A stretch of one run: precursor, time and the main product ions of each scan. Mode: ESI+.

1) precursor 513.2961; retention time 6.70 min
86.095 ... 16
104.106 ... 64
105.111 ... 10
146.980 ... 15
184.075 ... 34
311.253 ... 20
457.234 ... 100
458.239 ... 22
479.338 ... 7
513.302 ... 36

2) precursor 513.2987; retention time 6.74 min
104.107 ... 36
146.980 ... 10
184.073 ... 13
311.261 ... 19
417.167 ... 8
457.233 ... 100
458.233 ... 20
511.287 ... 6
511.329 ... 6
513.296 ... 23

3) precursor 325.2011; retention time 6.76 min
77.007 ... 11
131.057 ... 10
209.117 ... 95
210.120 ... 21
237.111 ... 100
269.135 ... 37
270.140 ... 13
293.178 ... 20
294.182 ... 12
325.203 ... 62

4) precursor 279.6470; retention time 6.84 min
86.097 ... 19
104.106 ... 24
112.990 ... 24
124.999 ... 53
136.930 ... 17
162.945 ... 18
180.957 ... 16
181.026 ... 16
184.073 ... 81
240.099 ... 100

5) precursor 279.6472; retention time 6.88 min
86.094 ... 26
104.107 ... 26
112.989 ... 23
124.999 ... 42
131.001 ... 13
158.038 ... 11
166.064 ... 17
184.074 ... 73
198.968 ... 11
240.097 ... 100

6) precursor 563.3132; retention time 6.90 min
86.096 ... 15
104.106 ... 7
125.000 ... 11
146.982 ... 41
184.073 ... 100
361.274 ... 12
383.256 ... 8
507.248 ... 25
508.251 ... 7
563.312 ... 9

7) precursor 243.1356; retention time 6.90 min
128.953 ... 8
141.107 ... 3
159.926 ... 7
182.133 ... 9
201.096 ... 7
216.117 ... 9
225.109 ... 9
243.134 ... 100

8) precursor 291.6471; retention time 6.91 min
86.095 ... 37
104.107 ... 50
125.000 ... 35
166.061 ... 25
180.956 ... 16
181.025 ... 20
184.073 ... 63
210.969 ... 12
240.099 ... 100
249.185 ... 20

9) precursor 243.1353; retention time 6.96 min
78.910 ... 4
109.101 ... 7
141.961 ... 6
142.918 ... 6
146.074 ... 7
156.136 ... 5
164.081 ... 6
174.115 ... 9
185.991 ... 6
243.138 ... 100

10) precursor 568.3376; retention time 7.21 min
104.107 ... 26
146.981 ... 20
184.074 ... 100
363.290 ... 11
364.300 ... 6
509.268 ... 14
510.274 ... 6
552.348 ... 7
566.321 ... 11
568.342 ... 83

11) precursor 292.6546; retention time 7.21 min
86.097 ... 39
131.089 ... 17
154.939 ... 16
161.078 ... 15
166.060 ... 22
184.071 ... 100
188.926 ... 15
198.966 ... 17
226.935 ... 17
240.099 ... 34

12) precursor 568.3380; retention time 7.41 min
104.105 ... 29
124.939 ... 7
184.073 ... 25
463.098 ... 7
509.264 ... 41
510.264 ... 17
552.336 ... 8
565.329 ... 14
566.332 ... 9
568.335 ... 100

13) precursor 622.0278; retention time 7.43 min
245.937 ... 5
283.024 ... 8
339.300 ... 5
393.977 ... 7
413.976 ... 5
422.761 ... 4
459.247 ... 4
475.994 ... 5
540.004 ... 12
622.028 ... 100

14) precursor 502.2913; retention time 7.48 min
104.106 ... 59
339.292 ... 12
445.266 ... 100
446.275 ... 31
451.214 ... 15
459.247 ... 11
477.764 ... 10
499.355 ... 12
499.810 ... 10
502.295 ... 61

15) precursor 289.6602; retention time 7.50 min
104.107 ... 70
162.948 ... 33
166.063 ... 24
209.911 ... 28
227.990 ... 27
237.991 ... 29
240.099 ... 100
241.104 ... 35
256.011 ... 27
276.022 ... 24

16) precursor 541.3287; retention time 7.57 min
86.095 ... 12
104.106 ... 82
146.981 ... 17
184.074 ... 15
339.292 ... 17
485.263 ... 100
486.269 ... 26
538.346 ... 89
539.341 ... 20
541.326 ... 40

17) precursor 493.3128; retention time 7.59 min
86.100 ... 1
104.107 ... 12
125.001 ... 2
127.022 ... 1
184.073 ... 28
185.075 ... 2
243.120 ... 1
313.262 ... 1
478.330 ... 3
493.314 ... 100

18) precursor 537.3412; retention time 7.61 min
80.945 ... 4
104.107 ... 18
139.120 ... 4
476.068 ... 5
499.298 ... 5
507.494 ... 5
534.344 ... 5
535.282 ... 7
535.332 ... 6
537.342 ... 100

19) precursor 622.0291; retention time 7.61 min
165.089 ... 5
232.914 ... 4
311.953 ... 5
393.966 ... 4
477.971 ... 5
540.000 ... 10
558.008 ... 4
559.293 ... 5
619.363 ... 6
622.027 ... 100

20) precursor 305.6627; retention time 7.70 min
104.107 ... 35
125.001 ... 23
136.932 ... 22
184.075 ... 100
210.971 ... 35
228.973 ... 24
240.092 ... 23
296.036 ... 23
299.153 ... 37
302.809 ... 21

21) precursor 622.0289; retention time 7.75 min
212.921 ... 4
227.929 ... 8
287.948 ... 5
290.930 ... 4
477.987 ... 5
540.009 ... 12
541.003 ... 5
558.020 ... 8
620.452 ... 5
622.028 ... 100

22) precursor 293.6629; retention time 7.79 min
86.095 ... 27
104.106 ... 34
112.990 ... 62
125.000 ... 44
166.061 ... 28
180.959 ... 27
184.073 ... 100
224.107 ... 28
236.986 ... 28
240.104 ... 37

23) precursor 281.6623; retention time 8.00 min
86.095 ... 17
104.109 ... 14
109.103 ... 20
118.921 ... 12
125.000 ... 29
131.002 ... 12
162.946 ... 13
181.027 ... 17
184.074 ... 83
240.099 ... 100

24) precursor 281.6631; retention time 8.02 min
81.069 ... 10
86.095 ... 25
97.102 ... 11
124.998 ... 30
130.024 ... 17
162.946 ... 15
180.956 ... 12
181.028 ... 24
184.073 ... 100
240.098 ... 74

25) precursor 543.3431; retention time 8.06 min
86.097 ... 23
104.105 ... 29
123.117 ... 15
146.981 ... 100
341.302 ... 26
464.786 ... 14
487.277 ... 63
498.493 ... 21
502.997 ... 15
507.490 ... 34

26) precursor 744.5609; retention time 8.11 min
110.071 ... 3
142.124 ... 4
162.954 ... 3
184.073 ... 100
185.081 ... 6
497.329 ... 4
617.840 ... 3
741.443 ... 3
742.589 ... 3
744.559 ... 24

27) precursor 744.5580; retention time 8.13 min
83.046 ... 3
86.094 ... 5
104.107 ... 11
124.998 ... 8
136.071 ... 3
184.073 ... 100
185.075 ... 3
226.873 ... 3
335.194 ... 5
695.597 ... 4

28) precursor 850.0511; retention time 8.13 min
184.071 ... 19
186.961 ... 12
546.362 ... 27
595.318 ... 12
635.974 ... 12
779.533 ... 14
808.007 ... 100
809.010 ... 39
836.569 ... 12
850.054 ... 49

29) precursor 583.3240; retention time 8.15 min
104.107 ... 49
155.010 ... 84
184.071 ... 45
297.123 ... 19
341.306 ... 100
342.301 ... 32
477.238 ... 26
524.367 ... 40
565.307 ... 20
580.403 ... 20

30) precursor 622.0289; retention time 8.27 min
166.064 ... 6
184.075 ... 23
227.925 ... 6
274.934 ... 7
393.967 ... 9
415.966 ... 5
455.983 ... 7
477.987 ... 6
540.010 ... 11
622.027 ... 100

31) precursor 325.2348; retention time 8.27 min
109.100 ... 18
158.961 ... 13
173.124 ... 13
183.131 ... 16
229.085 ... 14
293.212 ... 25
307.275 ... 13
311.186 ... 17
323.226 ... 16
325.230 ... 100

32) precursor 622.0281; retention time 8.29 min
184.071 ... 16
245.936 ... 13
246.920 ... 8
247.934 ... 8
254.931 ... 8
289.941 ... 8
477.993 ... 10
540.015 ... 9
558.020 ... 10
622.027 ... 100

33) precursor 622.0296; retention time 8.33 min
184.074 ... 6
196.058 ... 5
243.938 ... 4
245.935 ... 5
269.935 ... 6
475.990 ... 5
477.990 ... 11
540.005 ... 10
558.023 ... 10
622.028 ... 100

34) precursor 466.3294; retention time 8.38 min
198.056 ... 4
294.315 ... 49
295.320 ... 15
312.324 ... 14
313.330 ... 5
392.297 ... 6
447.357 ... 4
448.328 ... 11
449.322 ... 3
466.331 ... 100

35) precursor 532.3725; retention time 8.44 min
104.106 ... 41
308.193 ... 10
413.339 ... 12
471.279 ... 15
472.299 ... 15
473.303 ... 38
511.515 ... 9
529.354 ... 13
530.355 ... 35
532.376 ... 100

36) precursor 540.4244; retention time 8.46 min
104.108 ... 8
123.115 ... 8
124.999 ... 13
184.073 ... 100
185.081 ... 8
283.257 ... 14
340.320 ... 22
341.319 ... 10
538.390 ... 32
540.432 ... 41

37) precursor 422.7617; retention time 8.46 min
124.998 ... 28
131.001 ... 20
132.088 ... 19
184.069 ... 34
339.240 ... 19
367.190 ... 100
368.203 ... 34
403.323 ... 24
404.320 ... 22
420.315 ... 47

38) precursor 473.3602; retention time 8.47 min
123.117 ... 36
157.101 ... 47
161.128 ... 38
173.134 ... 40
219.207 ... 39
282.172 ... 38
303.231 ... 35
343.267 ... 66
455.351 ... 100
456.364 ... 69

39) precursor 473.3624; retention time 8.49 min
95.085 ... 9
121.102 ... 16
147.117 ... 9
317.245 ... 8
364.270 ... 10
365.276 ... 10
377.266 ... 9
437.341 ... 15
455.357 ... 20
473.358 ... 100

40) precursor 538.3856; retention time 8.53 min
104.108 ... 31
169.055 ... 14
184.075 ... 100
294.870 ... 14
330.235 ... 14
475.278 ... 13
498.482 ... 18
507.498 ... 20
521.387 ... 18
538.391 ... 74

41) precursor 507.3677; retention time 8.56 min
104.106 ... 28
166.062 ... 23
184.074 ... 45
190.165 ... 20
319.224 ... 26
347.309 ... 22
472.361 ... 17
504.344 ... 96
505.349 ... 66
507.362 ... 100

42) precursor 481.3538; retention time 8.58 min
145.100 ... 33
279.236 ... 63
293.251 ... 49
345.250 ... 58
403.328 ... 48
445.317 ... 33
447.327 ... 36
461.351 ... 36
463.340 ... 100
465.363 ... 40

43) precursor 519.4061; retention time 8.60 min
104.108 ... 64
133.099 ... 18
135.080 ... 19
163.103 ... 18
163.149 ... 19
184.074 ... 100
223.171 ... 28
345.287 ... 25
407.286 ... 19
501.401 ... 18

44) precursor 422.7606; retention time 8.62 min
125.001 ... 23
149.102 ... 22
163.016 ... 33
181.073 ... 24
183.209 ... 21
331.211 ... 22
343.200 ... 27
367.163 ... 24
367.195 ... 100
368.198 ... 23

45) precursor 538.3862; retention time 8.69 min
86.095 ... 13
104.104 ... 78
124.999 ... 11
130.090 ... 9
133.099 ... 10
184.073 ... 100
422.753 ... 11
521.378 ... 12
536.395 ... 34
538.391 ... 79

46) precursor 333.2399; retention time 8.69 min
109.102 ... 9
175.006 ... 10
203.128 ... 8
255.114 ... 9
281.225 ... 8
290.123 ... 9
297.674 ... 11
323.208 ... 11
331.203 ... 9
333.243 ... 100

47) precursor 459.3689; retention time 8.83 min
121.103 ... 74
141.132 ... 53
173.119 ... 55
245.225 ... 54
263.241 ... 51
285.220 ... 49
299.264 ... 72
403.358 ... 100
421.373 ... 99
457.294 ... 63

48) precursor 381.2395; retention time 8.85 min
98.037 ... 7
133.105 ... 9
145.102 ... 7
162.143 ... 8
184.072 ... 13
187.148 ... 8
295.161 ... 7
345.281 ... 7
379.278 ... 7
381.242 ... 100

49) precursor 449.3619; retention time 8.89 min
81.071 ... 22
371.328 ... 22
395.328 ... 36
403.357 ... 33
429.336 ... 31
431.351 ... 40
432.350 ... 28
433.348 ... 21
447.354 ... 22
449.368 ... 100

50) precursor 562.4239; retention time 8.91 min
104.106 ... 46
125.000 ... 10
135.118 ... 8
184.076 ... 32
185.076 ... 8
377.276 ... 8
478.322 ... 9
559.392 ... 16
560.397 ... 27
562.426 ... 100

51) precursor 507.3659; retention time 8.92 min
83.085 ... 13
133.103 ... 12
227.121 ... 22
305.241 ... 11
317.286 ... 14
339.250 ... 24
340.925 ... 11
410.764 ... 13
505.344 ... 37
507.363 ... 100

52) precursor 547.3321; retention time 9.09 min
263.046 ... 39
264.052 ... 9
319.110 ... 44
375.172 ... 100
376.176 ... 19
431.235 ... 31
432.238 ... 10
487.295 ... 83
488.305 ... 35
509.278 ... 24

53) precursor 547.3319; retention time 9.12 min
104.106 ... 22
184.074 ... 36
263.048 ... 64
264.050 ... 22
319.110 ... 51
375.170 ... 98
376.175 ... 31
431.234 ... 29
487.297 ... 100
488.304 ... 41

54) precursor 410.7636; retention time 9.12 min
98.982 ... 12
163.012 ... 21
184.072 ... 14
194.094 ... 11
292.284 ... 12
313.207 ... 13
331.227 ... 13
343.195 ... 100
344.193 ... 36
361.205 ... 29

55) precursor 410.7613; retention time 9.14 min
86.095 ... 17
124.999 ... 13
163.016 ... 9
184.070 ... 12
203.021 ... 10
335.190 ... 9
343.193 ... 100
361.202 ... 36
362.218 ... 14
410.762 ... 12

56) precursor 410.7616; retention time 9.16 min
163.015 ... 10
165.024 ... 11
205.048 ... 13
216.980 ... 16
343.196 ... 100
344.205 ... 32
345.200 ... 10
361.201 ... 35
362.204 ... 11
410.763 ... 25

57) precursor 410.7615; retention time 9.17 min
125.001 ... 13
163.014 ... 13
203.179 ... 7
261.069 ... 6
315.273 ... 6
343.194 ... 100
344.200 ... 12
361.204 ... 31
362.206 ... 12
410.763 ... 35

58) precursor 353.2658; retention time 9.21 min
79.016 ... 5
121.036 ... 7
121.070 ... 6
181.124 ... 5
184.072 ... 19
230.137 ... 14
264.271 ... 7
265.274 ... 8
295.193 ... 5
353.268 ... 100

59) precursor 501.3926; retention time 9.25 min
81.068 ... 31
95.086 ... 22
131.085 ... 26
223.168 ... 24
357.274 ... 25
465.376 ... 16
483.382 ... 21
487.303 ... 28
499.344 ... 27
501.398 ... 100

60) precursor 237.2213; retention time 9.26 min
93.070 ... 12
97.103 ... 15
121.100 ... 13
123.115 ... 23
135.114 ... 12
137.131 ... 21
177.076 ... 11
219.208 ... 31
231.012 ... 12
237.223 ... 100

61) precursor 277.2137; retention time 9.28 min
83.086 ... 8
84.083 ... 9
93.069 ... 6
120.044 ... 6
121.105 ... 11
165.109 ... 7
176.103 ... 6
206.127 ... 6
236.140 ... 6
277.216 ... 100

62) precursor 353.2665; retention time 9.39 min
161.096 ... 2
184.076 ... 11
189.006 ... 2
230.140 ... 2
263.234 ... 1
264.268 ... 5
331.210 ... 3
343.283 ... 2
351.232 ... 9
353.267 ... 100

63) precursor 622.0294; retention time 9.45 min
83.088 ... 5
184.072 ... 32
269.928 ... 5
287.945 ... 5
329.961 ... 7
349.964 ... 5
393.968 ... 8
477.997 ... 5
540.002 ... 8
622.031 ... 100

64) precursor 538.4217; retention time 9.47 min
104.106 ... 47
124.999 ... 28
184.073 ... 45
265.159 ... 20
403.326 ... 24
403.362 ... 25
521.427 ... 27
535.396 ... 53
536.407 ... 51
538.427 ... 100

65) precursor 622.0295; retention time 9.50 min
227.926 ... 5
269.935 ... 7
393.974 ... 12
400.269 ... 4
410.766 ... 7
540.003 ... 8
558.025 ... 4
571.102 ... 4
619.422 ... 4
622.029 ... 100

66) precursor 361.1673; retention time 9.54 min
140.984 ... 24
170.993 ... 32
189.005 ... 42
211.024 ... 33
212.051 ... 24
225.049 ... 24
229.036 ... 23
235.107 ... 25
249.038 ... 28
361.164 ... 100

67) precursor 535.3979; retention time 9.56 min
255.156 ... 37
307.107 ... 22
339.252 ... 21
362.222 ... 19
363.172 ... 34
499.385 ... 18
501.396 ... 38
519.411 ... 41
533.381 ... 77
535.394 ... 100

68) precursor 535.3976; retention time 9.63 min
148.083 ... 7
339.215 ... 10
339.251 ... 25
363.172 ... 8
515.379 ... 7
519.412 ... 15
532.371 ... 10
533.391 ... 10
533.447 ... 8
535.399 ... 100

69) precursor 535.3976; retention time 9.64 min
95.084 ... 6
157.128 ... 11
339.251 ... 27
389.340 ... 6
391.291 ... 11
403.356 ... 6
519.406 ... 18
532.371 ... 9
533.382 ... 28
535.395 ... 100

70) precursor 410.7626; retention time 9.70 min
180.961 ... 7
283.134 ... 7
343.196 ... 100
344.201 ... 30
361.205 ... 58
362.209 ... 13
390.342 ... 7
391.320 ... 6
408.188 ... 9
410.761 ... 55

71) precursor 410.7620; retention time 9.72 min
86.096 ... 33
95.084 ... 8
124.999 ... 16
184.071 ... 10
343.195 ... 100
344.196 ... 34
361.205 ... 35
362.213 ... 17
409.236 ... 10
410.760 ... 11

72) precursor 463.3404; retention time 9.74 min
81.071 ... 16
95.083 ... 14
139.115 ... 15
183.103 ... 31
293.245 ... 24
303.227 ... 15
304.234 ... 14
413.337 ... 23
449.361 ... 18
463.337 ... 100

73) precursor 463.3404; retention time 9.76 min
145.103 ... 18
175.153 ... 19
183.101 ... 21
211.132 ... 21
293.256 ... 20
303.229 ... 25
401.350 ... 19
429.337 ... 25
449.365 ... 32
463.338 ... 100

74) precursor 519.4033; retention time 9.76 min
121.099 ... 25
279.234 ... 27
407.312 ... 74
486.411 ... 26
487.388 ... 29
499.370 ... 26
503.407 ... 100
504.418 ... 33
516.378 ... 37
517.384 ... 43

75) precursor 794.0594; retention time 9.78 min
86.096 ... 5
125.000 ... 5
146.983 ... 7
184.073 ... 100
185.078 ... 8
621.476 ... 4
782.569 ... 15
783.575 ... 7
790.583 ... 5
790.639 ... 4

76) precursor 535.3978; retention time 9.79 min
81.070 ... 21
109.102 ... 24
184.073 ... 22
339.250 ... 58
399.773 ... 17
503.418 ... 19
519.407 ... 27
521.413 ... 50
533.387 ... 29
535.396 ... 100

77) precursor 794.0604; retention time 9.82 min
86.096 ... 3
125.000 ... 6
146.983 ... 7
184.073 ... 100
185.073 ... 4
621.487 ... 3
622.481 ... 3
782.566 ... 8
783.579 ... 4
790.577 ... 4

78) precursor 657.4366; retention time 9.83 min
163.111 ... 66
184.073 ... 33
219.173 ... 34
259.170 ... 78
267.122 ... 91
323.185 ... 100
471.236 ... 29
489.250 ... 49
527.302 ... 35
545.308 ... 30

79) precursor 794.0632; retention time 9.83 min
86.096 ... 5
124.998 ... 4
146.980 ... 11
184.073 ... 100
185.076 ... 5
621.486 ... 3
782.569 ... 15
783.577 ... 7
790.574 ... 6
790.625 ... 5

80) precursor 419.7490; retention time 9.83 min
86.097 ... 39
124.999 ... 48
163.013 ... 37
184.071 ... 62
185.009 ... 37
229.046 ... 52
358.168 ... 47
361.168 ... 100
375.325 ... 58
385.324 ... 36

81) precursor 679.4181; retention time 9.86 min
164.116 ... 1
184.075 ... 4
219.174 ... 3
323.166 ... 1
325.197 ... 1
335.157 ... 1
348.203 ... 1
676.893 ... 1
677.399 ... 6
679.417 ... 100

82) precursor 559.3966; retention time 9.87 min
83.084 ... 9
121.069 ... 8
123.118 ... 8
225.183 ... 23
243.192 ... 8
299.260 ... 13
543.397 ... 7
557.372 ... 12
557.418 ... 8
559.400 ... 100

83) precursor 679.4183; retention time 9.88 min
140.067 ... 4
175.115 ... 3
184.074 ... 22
219.174 ... 4
343.193 ... 3
361.207 ... 3
557.354 ... 3
577.364 ... 3
677.431 ... 4
679.419 ... 100

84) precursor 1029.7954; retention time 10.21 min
184.073 ... 6
337.231 ... 1
489.356 ... 1
491.370 ... 14
492.378 ... 4
527.327 ... 1
560.402 ... 2
561.413 ... 100
562.417 ... 33
563.424 ... 11

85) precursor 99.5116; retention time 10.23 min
78.999 ... 52
83.990 ... 30
88.003 ... 91
97.008 ... 100

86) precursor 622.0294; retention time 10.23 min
170.994 ... 8
225.937 ... 6
227.925 ... 8
270.927 ... 7
289.939 ... 6
393.969 ... 7
475.984 ... 9
619.449 ... 8
619.492 ... 8
622.030 ... 100

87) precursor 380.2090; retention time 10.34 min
174.992 ... 32
185.008 ... 58
187.009 ... 37
189.007 ... 40
199.011 ... 43
223.100 ... 30
339.180 ... 100
341.177 ... 29
357.193 ... 99
359.190 ... 56

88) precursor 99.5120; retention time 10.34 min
78.993 ... 22
88.005 ... 79
88.080 ... 11
91.009 ... 28
97.010 ... 100
98.007 ... 32

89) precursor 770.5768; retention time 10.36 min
86.096 ... 5
125.000 ... 11
184.073 ... 100
185.078 ... 6
341.298 ... 2
627.536 ... 4
754.534 ... 3
767.577 ... 4
768.576 ... 6
770.575 ... 19

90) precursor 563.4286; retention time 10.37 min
247.166 ... 8
281.170 ... 5
283.190 ... 5
339.250 ... 71
340.253 ... 9
478.332 ... 5
549.456 ... 5
560.408 ... 4
561.418 ... 24
563.431 ... 100

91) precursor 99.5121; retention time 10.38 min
79.003 ... 17
79.996 ... 35
89.003 ... 18
97.009 ... 100
97.955 ... 16

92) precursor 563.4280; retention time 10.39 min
247.164 ... 7
283.194 ... 3
337.234 ... 3
339.251 ... 79
340.256 ... 13
423.771 ... 2
549.449 ... 2
561.415 ... 14
561.488 ... 2
563.428 ... 100

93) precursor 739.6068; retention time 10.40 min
124.998 ... 2
184.073 ... 32
185.078 ... 2
186.075 ... 1
381.225 ... 2
381.298 ... 100
382.301 ... 22
383.306 ... 3
478.334 ... 2
736.576 ... 2

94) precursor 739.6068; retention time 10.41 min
125.004 ... 2
184.073 ... 45
185.074 ... 3
381.226 ... 2
381.298 ... 100
382.301 ... 25
383.303 ... 5
478.332 ... 1
735.570 ... 2
736.588 ... 3

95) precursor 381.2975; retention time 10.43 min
170.996 ... 6
184.075 ... 4
205.019 ... 3
211.025 ... 3
338.343 ... 3
339.181 ... 10
342.186 ... 3
357.196 ... 10
379.249 ... 3
381.299 ... 100

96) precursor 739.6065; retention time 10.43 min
86.096 ... 3
124.999 ... 9
184.073 ... 100
185.075 ... 13
186.078 ... 8
381.298 ... 29
735.576 ... 4
736.573 ... 10
737.587 ... 3
737.619 ... 3

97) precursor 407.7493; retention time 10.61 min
86.095 ... 30
124.999 ... 46
163.014 ... 42
184.076 ... 52
189.006 ... 31
199.026 ... 16
335.154 ... 17
337.169 ... 100
338.171 ... 27
339.166 ... 30

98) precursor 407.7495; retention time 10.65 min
86.096 ... 52
125.000 ... 26
163.015 ... 39
184.073 ... 56
190.998 ... 20
225.044 ... 17
334.172 ... 30
337.169 ... 100
339.166 ... 35
407.750 ... 29

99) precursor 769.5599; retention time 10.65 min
124.999 ... 5
146.981 ... 4
184.073 ... 100
185.076 ... 7
597.493 ... 3
627.533 ... 12
758.571 ... 18
759.569 ... 7
760.583 ... 3
766.572 ... 3

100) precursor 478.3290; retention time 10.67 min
80.950 ... 16
81.069 ... 15
163.014 ... 16
169.106 ... 18
189.165 ... 16
223.813 ... 18
448.065 ... 18
475.370 ... 20
476.388 ... 47
478.325 ... 100

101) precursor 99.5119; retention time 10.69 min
83.996 ... 74
88.004 ... 91
89.002 ... 31
97.009 ... 100
98.005 ... 8

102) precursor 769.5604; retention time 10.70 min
124.998 ... 5
146.982 ... 8
184.073 ... 100
185.077 ... 8
597.486 ... 4
627.533 ... 8
628.542 ... 3
758.572 ... 13
759.576 ... 6
766.578 ... 5

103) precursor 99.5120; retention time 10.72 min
79.995 ... 19
81.070 ... 9
88.005 ... 34
89.002 ... 18
93.000 ... 15
97.009 ... 100
97.946 ... 17
98.007 ... 28

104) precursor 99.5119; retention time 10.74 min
88.003 ... 100
97.010 ... 88
97.076 ... 43
98.006 ... 43

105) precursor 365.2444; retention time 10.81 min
126.967 ... 9
135.112 ... 9
149.027 ... 19
173.134 ... 9
184.071 ... 12
199.029 ... 8
290.152 ... 11
363.141 ... 9
363.274 ... 9
365.246 ... 100

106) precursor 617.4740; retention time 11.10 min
212.908 ... 3
246.919 ... 3
306.087 ... 4
337.235 ... 11
338.233 ... 4
339.251 ... 3
350.161 ... 3
351.961 ... 3
615.459 ... 24
617.480 ... 100

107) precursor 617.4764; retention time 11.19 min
109.102 ... 2
184.072 ... 2
245.937 ... 2
268.999 ... 1
332.943 ... 2
337.238 ... 6
339.250 ... 9
340.257 ... 2
615.460 ... 7
617.475 ... 100

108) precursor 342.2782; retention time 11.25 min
81.071 ... 7
82.064 ... 5
105.069 ... 6
111.120 ... 4
121.098 ... 5
124.999 ... 16
163.075 ... 4
184.073 ... 100
262.254 ... 80
263.252 ... 15

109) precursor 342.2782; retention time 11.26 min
81.975 ... 4
86.096 ... 10
104.106 ... 3
125.003 ... 7
184.073 ... 100
185.076 ... 4
261.255 ... 3
262.252 ... 41
263.254 ... 18
286.217 ... 4

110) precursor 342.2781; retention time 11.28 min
83.085 ... 6
86.098 ... 8
131.086 ... 5
184.074 ... 100
185.078 ... 7
256.264 ... 14
262.253 ... 59
263.256 ... 10
264.271 ... 6
271.237 ... 6

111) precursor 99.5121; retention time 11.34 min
78.999 ... 61
79.996 ... 15
88.005 ... 100
97.008 ... 65
98.006 ... 17

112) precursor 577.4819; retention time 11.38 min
95.083 ... 33
139.109 ... 27
279.234 ... 23
403.357 ... 64
478.332 ... 25
539.435 ... 22
559.477 ... 100
561.487 ... 47
575.457 ... 45
577.488 ... 71

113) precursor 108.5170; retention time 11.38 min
86.506 ... 17
95.514 ... 27
98.014 ... 23
99.511 ... 5
108.517 ... 100

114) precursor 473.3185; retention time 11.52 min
249.067 ... 66
305.129 ... 64
306.133 ... 13
361.193 ... 100
362.194 ... 23
372.243 ... 6
417.256 ... 49
418.262 ... 32
459.914 ... 6
473.322 ... 69

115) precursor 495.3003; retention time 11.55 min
83.083 ... 4
154.997 ... 4
184.072 ... 6
237.105 ... 4
380.320 ... 4
433.419 ... 6
443.390 ... 4
448.372 ... 4
493.309 ... 8
495.300 ... 100

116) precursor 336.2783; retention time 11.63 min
109.100 ... 12
158.021 ... 10
184.073 ... 87
238.867 ... 10
250.252 ... 100
255.083 ... 11
256.272 ... 19
261.149 ... 15
264.271 ... 13
293.245 ... 52

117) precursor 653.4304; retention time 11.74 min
160.990 ... 11
185.010 ... 10
203.033 ... 10
373.188 ... 16
389.185 ... 10
390.181 ... 18
391.198 ... 100
392.202 ... 19
393.194 ... 35
653.424 ... 18

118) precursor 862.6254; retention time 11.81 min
184.073 ... 34
252.266 ... 7
262.050 ... 6
264.269 ... 100
265.273 ... 12
282.277 ... 10
520.509 ... 33
521.513 ... 11
844.618 ... 18
845.620 ... 7

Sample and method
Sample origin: Homo sapiens
Acquired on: maXis 4G
Preparation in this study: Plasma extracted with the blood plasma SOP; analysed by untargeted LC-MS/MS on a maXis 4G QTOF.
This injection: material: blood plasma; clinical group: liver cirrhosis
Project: Nobel twin study blood plasma
Repository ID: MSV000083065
